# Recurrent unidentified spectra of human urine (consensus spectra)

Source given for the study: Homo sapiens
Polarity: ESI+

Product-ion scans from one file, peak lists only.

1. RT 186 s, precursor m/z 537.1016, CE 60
56.9649:10 97.9914:3 124.0506:6 154.0289:3 179.0240:2 197.0347:2 198.0185:4 205.0033:6 223.0138:21 241.0243:100 255.0405:2 257.0190:3 259.0349:41

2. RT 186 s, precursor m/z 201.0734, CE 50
55.9346:3 56.9649:5 72.9373:4 80.9452:11 90.9479:5 96.9376:2 98.9557:8 114.9483:7 115.9823:17 116.9663:68 131.9738:2 132.9589:9 132.9696:6 140.9775:7 158.9881:100

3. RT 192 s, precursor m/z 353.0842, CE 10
172.1320:1 183.1116:1 256.0496:1 267.0255:2 272.9905:1 311.9779:1 328.9470:1 329.9518:2 330.9426:1 334.9355:1 334.9984:1 335.0232:1 346.9588:1 347.9628:1 348.9167:1 353.0840:100

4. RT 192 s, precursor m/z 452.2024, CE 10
145.0489:1 296.9593:1 452.2023:100

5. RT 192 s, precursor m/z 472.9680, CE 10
294.9896:2 296.9361:9 314.9457:6 338.9794:2 356.9906:3 360.9913:3 373.9921:5 375.0005:78 376.0033:8 393.0114:6 456.0334:3 472.9681:100

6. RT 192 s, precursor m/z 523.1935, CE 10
152.0710:4 178.0867:26 196.0973:100 372.0678:5 523.1940:7

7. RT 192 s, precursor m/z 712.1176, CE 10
226.9992:7 384.0234:13 385.0215:100 402.0338:8 403.0324:34 535.0870:4 536.0858:65 712.1179:9

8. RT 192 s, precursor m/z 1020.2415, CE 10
127.8465:5 152.0705:13 168.1883:6 221.9930:6 245.8941:6 255.8909:6 287.2275:7 338.8012:7 340.8736:6 346.8502:5 517.1119:7 529.5981:22 530.1006:10 557.1919:6 613.6520:6 693.1453:100 862.5873:6 949.2868:6

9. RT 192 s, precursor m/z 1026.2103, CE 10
152.0708:33 268.1046:2 372.0198:3 390.0295:18 396.9874:5 431.6603:2 481.8226:2 523.0825:23 523.1301:5 530.8782:2 541.0930:7 547.0547:4 548.0516:100 699.1141:23 731.2524:2 900.5223:2

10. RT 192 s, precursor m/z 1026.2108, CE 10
152.0707:33 194.8664:4 297.7894:4 350.0848:4 390.0296:15 392.1690:4 425.8191:5 463.7460:5 517.6608:4 523.0834:11 523.1306:11 541.0946:6 548.0517:100 659.9979:4 699.1136:24 774.2181:4 799.9041:4 1019.4752:5

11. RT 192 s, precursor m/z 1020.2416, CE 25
152.0710:6 177.0471:5 178.2243:8 208.0282:9 250.0393:5 278.0340:16 286.0398:6 304.0490:9 306.0288:31 324.0396:10 353.9863:5 366.0496:100 384.0604:72 406.6515:5 517.1124:28 583.2820:6 704.0911:5 801.9596:5

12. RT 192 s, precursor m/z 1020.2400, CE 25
152.0708:5 199.0942:3 208.0281:13 226.0388:10 250.0390:7 262.0383:5 278.0341:15 304.0492:8 306.0282:36 324.0395:10 330.0265:5 340.1703:4 366.0496:90 384.0603:100 384.0897:3 402.0715:4 476.2721:4 517.1122:38

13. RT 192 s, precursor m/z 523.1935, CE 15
152.0710:8 178.0867:51 196.0973:100 310.0670:2 365.1094:4 372.0211:4 372.0677:8 390.0309:3

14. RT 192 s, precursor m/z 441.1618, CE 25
114.0663:100 224.0006:16 265.0036:2 291.0193:2

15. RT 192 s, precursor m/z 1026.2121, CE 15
84.9969:5 152.0708:100 166.8408:6 350.0836:5 372.0193:13 372.0679:9 390.0293:21 396.9881:20 444.4913:5 515.6545:6 523.0833:19 523.1273:7 543.5956:5 548.0514:57 554.7119:6 598.8710:6 632.1920:7 997.2669:5

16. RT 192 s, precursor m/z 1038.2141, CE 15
152.0708:15 168.8176:4 191.9860:4 274.8707:3 328.1024:4 356.1990:4 384.0233:100 402.0336:63 533.0839:6 535.0860:88 568.8362:4 605.5165:4 658.5171:4 710.2437:4 711.1200:18 755.0311:6 961.3174:4

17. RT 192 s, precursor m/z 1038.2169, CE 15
151.1631:4 152.0709:11 205.1004:4 226.0012:4 328.1027:4 380.3829:4 384.0231:100 402.0338:76 535.0862:90 577.4651:4 672.0502:4 709.8123:4 711.1200:25 714.1694:4 754.6821:4 891.0601:4 932.6716:4 938.6031:4

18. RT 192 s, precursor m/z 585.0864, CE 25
194.1073:2 220.7850:2 337.0941:2 380.2092:2 397.1698:2 403.0420:100 421.0525:34 464.1045:2 488.4428:2 498.9927:2

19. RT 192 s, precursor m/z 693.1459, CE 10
152.0709:2 366.0499:24 384.0605:22 442.0834:4 517.1133:100 529.5976:4 542.0819:2 693.1454:76

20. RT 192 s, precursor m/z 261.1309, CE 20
261.1311:100

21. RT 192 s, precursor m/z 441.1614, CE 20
114.0661:100 114.0914:2 224.0003:11 265.0034:2 291.0191:3 382.0223:3

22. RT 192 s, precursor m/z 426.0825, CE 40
98.9756:3 126.9705:3 128.9862:4 144.9811:8 146.9967:3 162.9917:6 208.0284:100 226.0390:37 226.9987:13 236.0234:6 250.0390:24 262.0390:8 268.0496:2 278.0340:45 286.0391:4 296.0445:5 304.0496:4 306.0289:5

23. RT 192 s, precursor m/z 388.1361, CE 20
152.0710:100 153.0743:42 154.0763:26 330.1087:8

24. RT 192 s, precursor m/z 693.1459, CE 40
128.9863:2 144.9812:3 190.0180:2 208.0285:100 226.0391:28 236.0235:5 250.0392:29 262.0392:13 278.0342:72 286.0393:8 288.0186:3 290.0342:4 296.0448:5 302.0342:3 304.0499:7 306.0292:17 330.0293:2

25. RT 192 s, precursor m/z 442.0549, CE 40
114.0664:13 115.0697:3 134.0603:21 205.9902:3 224.0007:100 266.0114:7 278.0114:4

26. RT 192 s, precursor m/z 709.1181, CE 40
134.0603:12 205.9902:2 224.0008:100 266.0115:7 278.0115:3

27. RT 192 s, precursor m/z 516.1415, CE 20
207.0544:15 208.0286:13 226.0387:8 235.0496:8 249.0653:18 250.0393:8 278.0341:17 301.0596:6 304.0502:9 305.0552:13 306.0290:30 324.0393:9 329.0555:9 348.0394:7 365.0762:11 366.0510:32 384.0612:50 516.1404:100

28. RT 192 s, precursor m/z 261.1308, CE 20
261.1310:100

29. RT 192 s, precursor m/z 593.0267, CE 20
226.9991:28 249.0873:2 269.0105:3 337.0362:15 384.0242:4 385.0213:100 402.0343:2 403.0321:36 513.0687:14

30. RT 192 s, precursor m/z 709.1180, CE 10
224.0006:6 382.0222:100 400.0328:21 533.0854:58 709.1177:17
